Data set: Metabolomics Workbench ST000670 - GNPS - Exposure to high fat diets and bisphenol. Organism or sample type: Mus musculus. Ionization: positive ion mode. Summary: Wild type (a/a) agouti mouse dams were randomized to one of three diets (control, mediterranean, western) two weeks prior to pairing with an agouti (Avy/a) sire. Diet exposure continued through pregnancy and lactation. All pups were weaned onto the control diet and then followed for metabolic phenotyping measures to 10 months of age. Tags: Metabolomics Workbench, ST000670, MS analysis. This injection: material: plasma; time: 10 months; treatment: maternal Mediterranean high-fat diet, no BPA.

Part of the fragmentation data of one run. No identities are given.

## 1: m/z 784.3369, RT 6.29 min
strong (over 50%)	184.0734
medium (15 to 50%)	185.0764
weak (up to 15%)	782.5696 / 782.0613 / 186.0777 / 124.9995

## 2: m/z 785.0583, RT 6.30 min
strong (over 50%)	184.0737
medium (15 to 50%)	185.0766
weak (up to 15%)	783.0700 / 782.0640 / 186.0775 / 124.9997 / 86.0970

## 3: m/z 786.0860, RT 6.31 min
strong (over 50%)	184.0735
medium (15 to 50%)	784.5790 / 186.0774 / 185.0766
weak (up to 15%)	784.0704 / 187.0811 / 124.9992

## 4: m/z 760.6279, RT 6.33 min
strong (over 50%)	184.0733
medium (15 to 50%)	186.0778 / 185.0761
weak (up to 15%)	758.1415 / 124.9996 / 86.0975

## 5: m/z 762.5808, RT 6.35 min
strong (over 50%)	762.5835
weak (up to 15%)	760.1423 / 187.0808 / 186.0776 / 185.0763 / 184.0733

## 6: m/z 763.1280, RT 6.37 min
strong (over 50%)	579.5344
medium (15 to 50%)	184.0733
weak (up to 15%)	751.5485 / 601.5661 / 327.2886 / 187.0816 / 186.0776 / 185.0757

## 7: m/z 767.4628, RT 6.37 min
strong (over 50%)	759.5720 / 758.5681
medium (15 to 50%)	184.0723
weak (up to 15%)	763.5853 / 762.5806 / 760.5748 / 626.5176 / 582.5441 / 581.5414 / 579.5348 / 186.0762 / 185.0754

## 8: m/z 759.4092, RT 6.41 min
strong (over 50%)	184.0732
medium (15 to 50%)	757.1425 / 185.0757
weak (up to 15%)	740.5229 / 599.5029 / 576.5053 / 503.3330 / 497.3419 / 496.3395 / 185.8135 / 184.9605 / 184.8648 / 184.8507 / 124.9998 / 86.0976

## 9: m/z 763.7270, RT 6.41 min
strong (over 50%)	759.5720 / 184.0735
medium (15 to 50%)	185.0762
weak (up to 15%)	623.5046 / 579.5340 / 576.5149 / 497.3412 / 496.3402 / 479.3336 / 478.3293 / 187.0807 / 186.0769 / 184.9610 / 124.9998

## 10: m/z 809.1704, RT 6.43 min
strong (over 50%)	184.0732
medium (15 to 50%)	185.0760
weak (up to 15%)	806.9932 / 806.5675 / 522.3536 / 184.9605 / 124.9997 / 86.0973

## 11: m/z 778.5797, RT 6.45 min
strong (over 50%)	575.5027
medium (15 to 50%)	716.5223 / 579.5349
weak (up to 15%)	758.5684 / 637.5160 / 239.2373 / 184.0728

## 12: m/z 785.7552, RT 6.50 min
strong (over 50%)	184.0732
medium (15 to 50%)	783.0746 / 185.0756
weak (up to 15%)	746.5676 / 602.5228 / 523.3578 / 497.3423 / 496.3398 / 186.8803 / 186.1756 / 186.0771 / 184.9604 / 184.8637 / 184.8516 / 125.0000 / 86.0979

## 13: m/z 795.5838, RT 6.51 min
strong (over 50%)	579.5349
medium (15 to 50%)	795.5842 / 785.5873 / 784.5851 / 184.0735
weak (up to 15%)	786.5936 / 778.5613 / 748.4952 / 747.4938 / 626.5217 / 624.5028 / 623.5023 / 606.5538 / 602.5224 / 601.5176 / 185.0766 / 125.0002

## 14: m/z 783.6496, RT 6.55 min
strong (over 50%)	184.0735
weak (up to 15%)	781.0616 / 185.0761 / 124.9995

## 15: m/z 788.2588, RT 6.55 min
strong (over 50%)	783.5717 / 184.0730
medium (15 to 50%)	784.5847 / 186.0774 / 185.0760
weak (up to 15%)	786.5921 / 786.0730 / 785.5880 / 187.0803 / 124.9992

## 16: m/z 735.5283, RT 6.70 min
strong (over 50%)	184.0732
medium (15 to 50%)	185.0762
weak (up to 15%)	733.2153 / 124.9996 / 86.0974

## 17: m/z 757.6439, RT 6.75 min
strong (over 50%)	750.5427 / 744.5888 / 609.5216 / 184.0724
weak (up to 15%)	755.2468 / 750.5948 / 739.6081 / 736.5783 / 724.5261 / 616.5231 / 574.4923 / 390.2837 / 387.2873 / 361.2705 / 354.2839 / 124.9988

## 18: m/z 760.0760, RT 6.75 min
strong (over 50%)	184.0731
medium (15 to 50%)	758.1509
weak (up to 15%)	758.5657 / 577.5185 / 522.3549 / 504.3431 / 496.3388 / 478.3286 / 185.1671 / 185.0648 / 184.9591 / 184.8632 / 184.8512 / 166.0626 / 124.9998 / 86.0976

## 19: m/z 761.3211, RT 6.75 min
strong (over 50%)	184.0730
medium (15 to 50%)	185.0752
weak (up to 15%)	759.1525 / 758.1519 / 578.5218 / 505.3454 / 504.3420 / 497.3417 / 496.3394 / 478.3277 / 186.1490 / 184.9594 / 184.8637 / 184.8512 / 166.0626 / 124.9998 / 86.0976

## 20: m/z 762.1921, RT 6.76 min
strong (over 50%)	184.0733
medium (15 to 50%)	185.0761
weak (up to 15%)	760.1454 / 759.1552 / 497.3419 / 186.0779 / 184.9607 / 125.0000 / 86.0977

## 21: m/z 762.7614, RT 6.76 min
strong (over 50%)	184.0733
medium (15 to 50%)	186.0778 / 185.0760
weak (up to 15%)	760.1527 / 498.3458 / 497.3436 / 184.9606 / 124.9998 / 86.0975

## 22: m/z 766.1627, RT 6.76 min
strong (over 50%)	762.5934 / 625.5189 / 184.0735
medium (15 to 50%)	186.0777 / 185.0767
weak (up to 15%)	763.5927 / 760.1552 / 579.5273 / 505.3448 / 498.3525 / 497.3418 / 479.3435 / 478.3299 / 124.9996

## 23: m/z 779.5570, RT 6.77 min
strong (over 50%)	766.5575 / 625.5189
weak (up to 15%)	772.5222 / 767.5563 / 765.6084 / 762.5931 / 761.5822 / 760.5915 / 739.4592 / 666.2795 / 626.5233 / 583.5199 / 577.5207 / 505.3528 / 504.3423 / 504.2812 / 478.3269 / 478.2643 / 239.2360 / 184.0731

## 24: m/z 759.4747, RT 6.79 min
strong (over 50%)	184.0734
weak (up to 15%)	757.1436 / 700.5269 / 559.5076 / 364.2609 / 337.2737 / 185.0760 / 124.9995

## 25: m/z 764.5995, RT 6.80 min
strong (over 50%)	764.5975
medium (15 to 50%)	184.0729
weak (up to 15%)	579.5334 / 187.0804 / 186.0773 / 185.0757

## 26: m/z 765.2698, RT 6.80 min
strong (over 50%)	186.0774 / 185.0759 / 184.0729
medium (15 to 50%)	763.5895 / 580.5370 / 579.5328 / 187.0809
weak (up to 15%)	763.2001 / 762.1500 / 624.5068 / 188.0815

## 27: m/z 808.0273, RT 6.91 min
strong (over 50%)	787.6015 / 786.6011 / 184.0729
medium (15 to 50%)	788.6057 / 749.5073 / 625.5154
weak (up to 15%)	806.0062 / 789.6133 / 603.5325 / 186.0785 / 185.0747 / 146.9798 / 125.0005

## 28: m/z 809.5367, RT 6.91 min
strong (over 50%)	184.0732
weak (up to 15%)	808.0084 / 807.0319 / 791.6396 / 788.6024 / 787.6035 / 786.5994 / 773.5104 / 750.5110 / 749.5049 / 649.5160 / 626.5201 / 625.5168 / 604.5388 / 185.0757 / 124.9992

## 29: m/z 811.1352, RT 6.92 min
strong (over 50%)	184.0732
weak (up to 15%)	809.5911 / 809.0039 / 808.0043 / 524.3694 / 185.0756 / 184.9607 / 124.9998 / 86.0978

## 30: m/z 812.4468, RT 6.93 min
strong (over 50%)	184.0730
medium (15 to 50%)	185.0761
weak (up to 15%)	810.0051 / 186.0775 / 124.9994

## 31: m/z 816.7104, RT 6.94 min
strong (over 50%)	813.6120
medium (15 to 50%)	184.0738
weak (up to 15%)	186.0776 / 185.0768

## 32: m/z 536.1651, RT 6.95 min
strong (over 50%)	536.1667 / 299.0620
medium (15 to 50%)	519.1399 / 503.1087 / 415.0374 / 344.9781
weak (up to 15%)	359.0294 / 342.9931 / 341.1114 / 341.0201 / 326.9655 / 297.0804 / 285.0107 / 283.0304 / 281.0514 / 266.9987 / 265.0184 / 239.0939 / 225.0424 / 223.0633 / 221.0847 / 167.0555 / 149.0443 / 147.0665 / 73.0483

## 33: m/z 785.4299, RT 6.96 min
strong (over 50%)	184.0725
weak (up to 15%)	783.6343 / 783.5726 / 782.5631 / 185.0762 / 124.9990

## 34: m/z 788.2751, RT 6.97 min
strong (over 50%)	184.0729
medium (15 to 50%)	185.0757
weak (up to 15%)	786.6010 / 786.0815 / 785.5878 / 785.0812 / 525.3736 / 186.0773 / 124.9996 / 86.0972

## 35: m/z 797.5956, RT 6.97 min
strong (over 50%)	788.6065 / 184.0734
medium (15 to 50%)	787.6039 / 786.5990 / 185.0766
weak (up to 15%)	789.6067 / 749.5086 / 628.5372 / 626.5210 / 625.5205 / 603.5298 / 526.3820 / 525.3727 / 502.3289 / 186.0771 / 124.9996

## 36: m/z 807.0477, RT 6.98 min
strong (over 50%)	786.6005
medium (15 to 50%)	797.6161 / 787.6036 / 184.0730
weak (up to 15%)	788.6052 / 749.5126 / 628.5320 / 625.5145 / 603.5342 / 502.3330 / 185.0751

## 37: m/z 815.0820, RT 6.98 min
strong (over 50%)	810.5999 / 184.0729
medium (15 to 50%)	786.6008 / 186.0773 / 185.0761
weak (up to 15%)	813.0051 / 811.6030 / 808.5867 / 807.5723 / 806.5667 / 787.6015 / 604.5370 / 603.5313 / 187.0802 / 124.9999

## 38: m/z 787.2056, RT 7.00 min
strong (over 50%)	184.0728
medium (15 to 50%)	185.0750
weak (up to 15%)	785.0823 / 784.0768 / 604.5370 / 525.3720 / 524.3693 / 502.3284 / 187.0578 / 186.1425 / 185.8161 / 184.9600 / 184.8633 / 184.8505 / 124.9998 / 86.0975

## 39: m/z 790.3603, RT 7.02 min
strong (over 50%)	184.0728
medium (15 to 50%)	186.0770 / 185.0761
weak (up to 15%)	649.5171 / 628.5880 / 610.5751 / 187.0800

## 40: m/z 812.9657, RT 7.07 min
strong (over 50%)	184.0732
weak (up to 15%)	810.6000 / 810.0070 / 186.0773 / 185.0761 / 124.9995 / 86.0972

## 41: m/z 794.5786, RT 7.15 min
strong (over 50%)	774.5978 / 184.0723
medium (15 to 50%)	653.5474
weak (up to 15%)	786.5959 / 760.5837 / 367.3188

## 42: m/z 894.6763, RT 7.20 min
strong (over 50%)	836.6161 / 824.6161
medium (15 to 50%)	894.6696 / 184.0730

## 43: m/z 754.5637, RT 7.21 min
strong (over 50%)	754.5694 / 752.5578 / 746.6024 / 613.5543
medium (15 to 50%)	389.3030
weak (up to 15%)	752.1569 / 746.6507 / 734.5400 / 613.6400 / 611.5370 / 574.5521 / 512.3073 / 392.2904 / 391.3083 / 390.3103 / 369.3512 / 364.2612 / 361.2704 / 358.3104 / 315.2711 / 279.2653 / 266.2842 / 184.0707 / 159.1142 / 147.1137 / 57.0707

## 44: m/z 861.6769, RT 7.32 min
strong (over 50%)	861.6836 / 801.6182 / 184.0726
weak (up to 15%)	802.5446 / 678.5474 / 637.5563 / 185.0766 / 124.9991

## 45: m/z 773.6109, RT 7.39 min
strong (over 50%)	752.5546 / 184.0723
medium (15 to 50%)	361.2716
weak (up to 15%)	771.1394 / 611.5359 / 392.2910 / 185.0749

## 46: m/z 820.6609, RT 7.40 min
strong (over 50%)	811.6655 / 184.0730
medium (15 to 50%)	762.5992
weak (up to 15%)	811.6005 / 810.6024 / 793.6506 / 752.5281 / 679.5613 / 628.5359 / 610.5981 / 606.5574 / 185.0745 / 124.9994

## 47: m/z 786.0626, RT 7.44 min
strong (over 50%)	184.0735
weak (up to 15%)	784.0879 / 767.6440 / 728.5559 / 337.2726 / 185.0758 / 124.9993

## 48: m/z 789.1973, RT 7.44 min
strong (over 50%)	184.0733
medium (15 to 50%)	185.0760
weak (up to 15%)	787.0921 / 786.6011 / 786.0912 / 525.3736 / 524.3710 / 184.9607 / 124.9998 / 86.0974

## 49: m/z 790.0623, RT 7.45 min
strong (over 50%)	184.0734
medium (15 to 50%)	185.0764
weak (up to 15%)	788.0902 / 787.0882 / 186.0776 / 124.9998 / 86.0973

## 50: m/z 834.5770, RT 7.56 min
strong (over 50%)	799.6672 / 184.0729
weak (up to 15%)	831.9329 / 814.6292 / 810.5944 / 788.6100 / 781.6559 / 776.6170 / 775.5764 / 775.5224 / 651.5836 / 651.5300

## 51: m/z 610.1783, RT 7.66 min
strong (over 50%)	575.5027 / 337.2730 / 313.2733
medium (15 to 50%)	610.1819 / 355.0697
weak (up to 15%)	593.5118 / 577.1288 / 418.9940 / 415.0370 / 373.0795 / 339.2896 / 311.2576 / 299.0615 / 285.0094 / 263.2370 / 245.2255 / 239.2360 / 239.0938
